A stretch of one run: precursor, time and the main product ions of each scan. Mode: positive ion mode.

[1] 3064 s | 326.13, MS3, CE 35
{199.2174, 37}; {213.0117, 236}; {227.0170, 999}; {281.2005, 606}

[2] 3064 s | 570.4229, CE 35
{185.1290, 12}; {199.1115, 19}; {213.0845, 43}; {227.1002, 108}; {245.2532, 23}; {281.1824, 40}; {326.1933, 424}; {340.2161, 23}; {344.1583, 77}; {358.2964, 22}; {394.2474, 27}; {411.2274, 280}; {439.2233, 999}; {453.2115, 23}; {524.3382, 30}; {552.2784, 256}

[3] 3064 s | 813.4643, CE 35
{302.8032, 84}; {320.2377, 105}; {398.2511, 85}; {421.4141, 229}; {439.0678, 440}; {439.6875, 347}; {457.4928, 769}; {479.2615, 182}; {496.2432, 109}; {500.5212, 81}; {518.5439, 91}; {533.1023, 113}; {543.6305, 86}; {552.0277, 111}; {568.5721, 97}; {597.2936, 365}; {615.3598, 999}; {623.3719, 98}; {624.3810, 146}; {630.1346, 91}; {631.1422, 134}; {632.5506, 174}; {663.5174, 169}; {664.3924, 167}; {666.6475, 91}; {670.5975, 108}; {682.6505, 333}; {693.3663, 122}; {694.1995, 177}; {695.2709, 84}; {706.3582, 108}; {711.0843, 157}; {714.2452, 110}; {747.5527, 139}; {794.7151, 169}; {804.0290, 120}

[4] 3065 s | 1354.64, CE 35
{363.0198, 358}; {538.2908, 290}; {632.3662, 338}; {636.9953, 205}; {757.7374, 193}; {768.6353, 369}; {887.6698, 243}; {909.0964, 559}; {914.6173, 256}; {937.6339, 210}; {976.7809, 273}; {978.3756, 297}; {980.5535, 370}; {991.6353, 249}; {1030.1771, 380}; {1055.0059, 233}; {1075.9316, 428}; {1091.8276, 404}; {1111.2021, 298}; {1125.8030, 257}; {1171.6636, 401}; {1180.8704, 999}; {1184.7124, 265}; {1188.9502, 217}; {1215.6709, 258}; {1226.5321, 459}; {1234.7314, 559}; {1241.6781, 282}; {1244.7866, 748}; {1266.8440, 258}; {1288.5249, 532}; {1292.7554, 632}; {1298.1761, 225}; {1325.8076, 693}; {1335.4338, 544}; {1336.6248, 847}

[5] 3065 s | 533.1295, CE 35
{271.0608, 999}

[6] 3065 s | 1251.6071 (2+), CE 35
{892.9017, 37}; {1039.4662, 40}; {1102.4241, 26}; {1110.2529, 41}; {1130.0494, 48}; {1592.6909, 25}; {1787.6556, 63}; {1821.7664, 656}; {1865.7249, 35}; {1883.0085, 26}; {1894.7439, 91}; {1896.0521, 233}; {1901.5862, 148}; {1904.0842, 600}; {1918.8573, 30}; {1928.4841, 46}; {1931.6144, 128}; {1932.4240, 500}; {1939.7845, 595}; {1941.5305, 227}; {1942.2960, 235}; {1944.8458, 39}; {1949.0243, 100}; {1950.0935, 42}; {1962.2711, 59}; {1964.0623, 49}; {1969.6376, 106}; {1971.9401, 590}; {1976.6151, 90}; {1977.4675, 277}; {1982.8811, 134}; {1983.9745, 918}; {1985.5945, 75}; {1989.8595, 999}; {1990.8844, 46}; {1991.9564, 157}

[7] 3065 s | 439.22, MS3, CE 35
{185.1642, 21}; {213.0977, 20}; {227.0617, 27}; {281.2074, 36}; {308.3246, 22}; {326.1384, 942}; {340.1744, 190}; {354.2758, 19}; {394.3378, 44}; {411.2694, 999}

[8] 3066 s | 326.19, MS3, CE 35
{199.3008, 20}; {212.5987, 88}; {213.2271, 269}; {227.1400, 999}; {241.1960, 22}; {281.2491, 736}

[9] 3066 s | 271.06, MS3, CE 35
{111.0097, 11}; {120.9315, 29}; {144.9663, 75}; {148.9791, 416}; {152.9431, 471}; {159.0968, 59}; {164.9983, 23}; {185.1462, 24}; {187.0005, 68}; {197.0828, 33}; {200.9198, 18}; {203.0812, 59}; {215.1232, 999}; {225.1372, 119}; {226.9965, 16}; {229.1187, 175}; {243.1090, 406}; {253.1357, 203}

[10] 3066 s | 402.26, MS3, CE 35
{255.2080, 428}; {288.9919, 213}; {303.4588, 187}; {306.5039, 64}; {331.2640, 999}; {356.1579, 178}; {384.3293, 515}

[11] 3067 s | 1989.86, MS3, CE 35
{1650.6201, 62}; {1692.3765, 49}; {1768.1677, 30}; {1783.9756, 50}; {1824.5015, 47}; {1845.5964, 25}; {1861.6357, 100}; {1873.0183, 25}; {1891.2424, 79}; {1894.3494, 83}; {1900.7600, 128}; {1908.8906, 257}; {1918.0588, 286}; {1927.4082, 37}; {1939.1179, 51}; {1940.6892, 37}; {1945.6355, 133}; {1946.6982, 230}; {1952.5193, 482}; {1957.8008, 269}; {1963.4099, 345}; {1965.4973, 432}; {1966.5627, 29}; {1967.5017, 40}; {1969.2966, 50}; {1970.9370, 63}; {1971.7522, 228}; {1973.1650, 374}; {1973.8870, 69}; {1977.3962, 34}; {1979.7539, 550}; {1980.9172, 999}; {1982.1956, 36}; {1983.4961, 330}; {1984.7178, 119}; {1987.3171, 224}

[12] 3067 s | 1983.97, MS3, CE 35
{1731.2866, 483}; {1745.7778, 87}; {1806.3530, 479}; {1806.9963, 61}; {1823.7886, 208}; {1843.6816, 453}; {1855.3440, 49}; {1880.4907, 165}; {1889.8845, 241}; {1891.7529, 837}; {1892.5168, 384}; {1904.2004, 230}; {1907.1838, 168}; {1910.9583, 62}; {1916.0852, 653}; {1918.2886, 45}; {1920.6292, 599}; {1924.8794, 999}; {1933.0869, 507}; {1934.3069, 64}; {1941.6858, 47}; {1942.6619, 57}; {1945.1755, 77}; {1947.1008, 504}; {1948.2029, 615}; {1951.2849, 207}; {1954.4360, 245}; {1956.2771, 119}; {1957.6934, 53}; {1959.2322, 149}; {1961.9810, 381}; {1967.0959, 99}; {1971.2825, 272}; {1976.1440, 560}; {1978.3274, 161}; {1979.7820, 350}

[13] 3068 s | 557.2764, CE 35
{263.1031, 999}; {295.1061, 21}; {392.2100, 30}; {539.2297, 17}

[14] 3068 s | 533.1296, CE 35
{271.0620, 999}

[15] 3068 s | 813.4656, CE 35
{285.0486, 259}; {331.2544, 131}; {339.2562, 734}; {365.3122, 185}; {375.2147, 147}; {421.4388, 700}; {439.4728, 905}; {457.4958, 412}; {468.1342, 104}; {488.9775, 131}; {516.6052, 217}; {518.3254, 129}; {532.9418, 416}; {556.4499, 148}; {561.4280, 130}; {597.6287, 313}; {614.2591, 387}; {615.1187, 999}; {632.8079, 547}; {665.6292, 178}; {671.4518, 271}; {673.1921, 111}; {681.9462, 279}; {696.7121, 166}; {699.0076, 173}; {707.4794, 559}; {714.0274, 327}; {716.5179, 309}; {732.3581, 500}; {740.6568, 87}; {760.4334, 98}; {765.4691, 432}; {785.0843, 117}; {788.5446, 364}; {794.8847, 400}; {795.5036, 654}

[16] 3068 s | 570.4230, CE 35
{185.0530, 11}; {199.1400, 13}; {213.1016, 46}; {227.0641, 72}; {245.2509, 15}; {281.1824, 59}; {326.1480, 334}; {327.0950, 56}; {340.1989, 23}; {344.1759, 52}; {358.2455, 44}; {394.2785, 13}; {411.2573, 234}; {412.3613, 50}; {439.2082, 999}; {440.1971, 224}; {453.1694, 20}; {524.3789, 28}; {552.2950, 225}; {553.2833, 79}

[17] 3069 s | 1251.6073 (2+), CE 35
{1031.7350, 46}; {1039.6893, 60}; {1086.5829, 28}; {1111.8125, 44}; {1187.3694, 29}; {1221.8479, 27}; {1222.4624, 58}; {1232.6724, 26}; {1351.0983, 40}; {1412.4391, 33}; {1519.8605, 31}; {1687.5701, 31}; {1815.5139, 30}; {1839.2590, 131}; {1871.5717, 374}; {1882.6730, 143}; {1891.2263, 999}; {1893.6334, 28}; {1894.8575, 27}; {1896.9730, 137}; {1926.3148, 363}; {1959.5099, 760}; {1961.0240, 34}; {1963.3702, 218}; {1966.8805, 154}; {1968.4105, 145}; {1969.3353, 152}; {1977.9698, 57}; {1985.2242, 50}; {1986.2137, 89}; {1987.6310, 121}; {1992.6078, 60}; {1995.6589, 58}; {1997.8815, 73}; {1998.9423, 425}; {1999.9916, 90}

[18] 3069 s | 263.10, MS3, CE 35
{130.8673, 15}; {166.0937, 764}; {217.1116, 999}; {245.2113, 232}

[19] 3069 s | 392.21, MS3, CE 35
{245.1291, 110}; {295.1546, 999}

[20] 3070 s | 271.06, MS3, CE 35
{121.0379, 22}; {145.0801, 119}; {149.0423, 378}; {152.9294, 473}; {158.9251, 72}; {164.9005, 14}; {173.0501, 20}; {177.0542, 10}; {178.0621, 12}; {181.0173, 11}; {185.1169, 17}; {187.0603, 47}; {197.1203, 46}; {199.1939, 10}; {201.2890, 18}; {203.1600, 43}; {215.0382, 999}; {225.0243, 81}; {227.0352, 19}; {229.1346, 107}; {243.1442, 400}; {253.2022, 291}

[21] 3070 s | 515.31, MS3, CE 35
{156.9691, 199}; {261.0544, 57}; {270.9553, 109}; {279.0989, 73}; {328.2819, 81}; {337.1656, 572}; {349.3807, 89}; {358.2150, 235}; {379.3962, 145}; {384.5446, 150}; {401.9335, 85}; {402.5519, 198}; {433.2444, 65}; {467.0493, 158}; {469.1914, 999}; {497.3640, 315}

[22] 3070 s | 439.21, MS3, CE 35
{213.0724, 18}; {227.0947, 29}; {281.1435, 35}; {308.2970, 10}; {326.0939, 939}; {340.1513, 171}; {354.2148, 26}; {394.2699, 44}; {411.3070, 999}

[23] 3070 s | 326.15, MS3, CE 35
{185.1051, 19}; {199.0308, 10}; {213.0022, 719}; {227.0130, 958}; {227.6659, 14}; {241.2024, 13}; {281.1924, 999}; {297.5098, 17}

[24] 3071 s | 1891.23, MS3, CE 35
{1064.2174, 83}; {1499.1599, 34}; {1672.7987, 45}; {1681.3434, 61}; {1718.8398, 69}; {1733.6656, 278}; {1751.4788, 175}; {1772.2704, 57}; {1773.3966, 97}; {1777.2184, 285}; {1811.8141, 327}; {1812.9757, 204}; {1838.7570, 87}; {1839.3739, 999}; {1846.1825, 72}; {1848.1918, 50}; {1867.1012, 260}; {1868.9462, 645}; {1874.5454, 144}; {1875.6388, 184}; {1882.6326, 53}; {1885.8854, 240}; {1886.9703, 46}

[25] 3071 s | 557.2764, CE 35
{263.1466, 999}; {295.1963, 17}; {392.2481, 26}; {539.3685, 19}

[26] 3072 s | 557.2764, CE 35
{263.0908, 999}; {264.1580, 177}; {295.0905, 11}; {392.1547, 27}; {393.2664, 12}; {539.3998, 15}

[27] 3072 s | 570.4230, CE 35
{185.1273, 10}; {199.1871, 11}; {213.0539, 56}; {227.1089, 64}; {245.1634, 18}; {281.2057, 56}; {326.1167, 312}; {327.2472, 62}; {340.0845, 18}; {344.1710, 28}; {358.2069, 72}; {359.2590, 15}; {394.3184, 13}; {411.2774, 203}; {412.2590, 48}; {439.2444, 999}; {440.2738, 204}; {453.1737, 26}; {524.3392, 30}; {552.3295, 237}; {553.3649, 58}

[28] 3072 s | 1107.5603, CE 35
{552.3457, 291}; {564.6608, 437}; {710.6067, 344}; {748.4594, 287}; {768.9607, 340}; {793.4910, 468}; {845.4607, 586}; {868.3182, 272}; {878.1556, 276}; {885.6263, 554}; {919.2280, 341}; {920.5245, 398}; {945.7742, 299}; {958.4828, 276}; {960.9552, 872}; {974.6528, 628}; {976.7073, 484}; {985.2810, 315}; {989.3162, 269}; {994.3235, 815}; {1010.4792, 446}; {1017.9382, 599}; {1033.8868, 732}; {1034.9170, 306}; {1052.2637, 314}; {1061.8114, 269}; {1063.9291, 280}; {1072.4961, 557}; {1077.3541, 639}; {1078.9823, 373}; {1083.7744, 379}; {1086.0258, 752}; {1086.7949, 372}; {1088.6843, 999}; {1089.5820, 779}; {1090.6281, 552}

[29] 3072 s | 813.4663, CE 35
{351.1666, 29}; {365.2991, 24}; {381.3629, 40}; {399.3874, 30}; {411.6878, 25}; {421.4963, 267}; {439.4448, 470}; {457.2518, 762}; {474.9919, 26}; {552.2772, 64}; {553.4151, 51}; {579.3663, 129}; {583.6267, 26}; {597.3018, 236}; {615.2629, 999}; {632.5385, 78}; {633.3072, 96}; {647.3646, 41}; {650.7949, 28}; {663.6236, 28}; {664.3542, 25}; {665.3879, 66}; {666.3362, 70}; {680.3799, 42}; {681.3976, 74}; {682.4068, 93}; {697.2248, 47}; {719.1161, 22}; {724.5349, 34}; {737.8399, 40}; {747.5820, 24}; {769.4982, 39}; {782.4724, 38}; {794.4719, 69}; {795.4360, 97}; {796.6365, 37}

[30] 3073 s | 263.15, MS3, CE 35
{115.9272, 51}; {120.0892, 17}; {166.0004, 999}; {176.1054, 24}; {217.1866, 844}; {245.0516, 127}

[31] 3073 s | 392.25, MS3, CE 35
{110.3863, 27}; {161.4639, 30}; {230.5710, 68}; {244.9838, 78}; {248.9997, 66}; {273.2207, 24}; {294.9633, 999}; {375.4273, 74}

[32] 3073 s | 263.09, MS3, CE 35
{116.0818, 12}; {166.0890, 942}; {201.3401, 11}; {217.1555, 999}; {245.0853, 252}

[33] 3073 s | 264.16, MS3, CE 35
{166.8674, 999}; {218.2227, 500}; {246.2955, 150}

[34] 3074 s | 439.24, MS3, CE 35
{213.0073, 20}; {227.0815, 34}; {281.1629, 46}; {295.1341, 14}; {326.1173, 811}; {340.1443, 213}; {354.2605, 19}; {368.3157, 12}; {394.2714, 51}; {411.2424, 999}

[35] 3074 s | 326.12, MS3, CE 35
{184.9711, 12}; {194.9764, 11}; {213.0996, 880}; {227.0647, 507}; {281.0870, 999}; {281.7022, 14}

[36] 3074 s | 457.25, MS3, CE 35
{269.5298, 999}

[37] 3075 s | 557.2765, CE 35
{263.0875, 999}; {295.1234, 20}; {392.2864, 26}; {539.1431, 11}

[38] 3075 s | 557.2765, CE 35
{263.1077, 999}; {264.1223, 59}; {294.9769, 15}; {392.1969, 22}; {539.2178, 10}

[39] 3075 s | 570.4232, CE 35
{185.1261, 12}; {199.1346, 11}; {213.1201, 65}; {227.0551, 56}; {245.2206, 13}; {281.2034, 50}; {326.1299, 319}; {327.2118, 45}; {340.2084, 27}; {344.1677, 22}; {358.2084, 97}; {359.2214, 14}; {394.3255, 14}; {411.2560, 216}; {412.3778, 38}; {439.2339, 999}; {440.2021, 156}; {453.2579, 24}; {524.3939, 22}; {552.3048, 256}; {553.4153, 60}

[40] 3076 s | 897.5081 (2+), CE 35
{605.8198, 34}; {607.2156, 18}; {612.9134, 13}; {660.2894, 12}; {662.3630, 110}; {669.3590, 55}; {709.9115, 11}; {712.3077, 10}; {718.8606, 404}; {722.3398, 11}; {725.9009, 95}; {726.8519, 11}; {727.9337, 83}; {761.3011, 39}; {766.2612, 55}; {775.3353, 999}; {782.3685, 22}; {784.4186, 74}; {817.8632, 38}; {822.9102, 45}; {831.8967, 586}; {878.4743, 17}; {879.5519, 15}; {998.3298, 17}; {1056.6904, 12}; {1111.6100, 24}; {1210.5469, 18}; {1224.6409, 30}; {1323.6864, 18}; {1337.7994, 26}; {1450.1926, 28}; {1450.8757, 110}; {1454.7274, 42}; {1549.7948, 74}

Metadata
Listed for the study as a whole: food metagenome, blank sample
MS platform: LTQ-FT (Thermo Fisher Scientific)
This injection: food: Natto; organism: food metagenome
Dataset: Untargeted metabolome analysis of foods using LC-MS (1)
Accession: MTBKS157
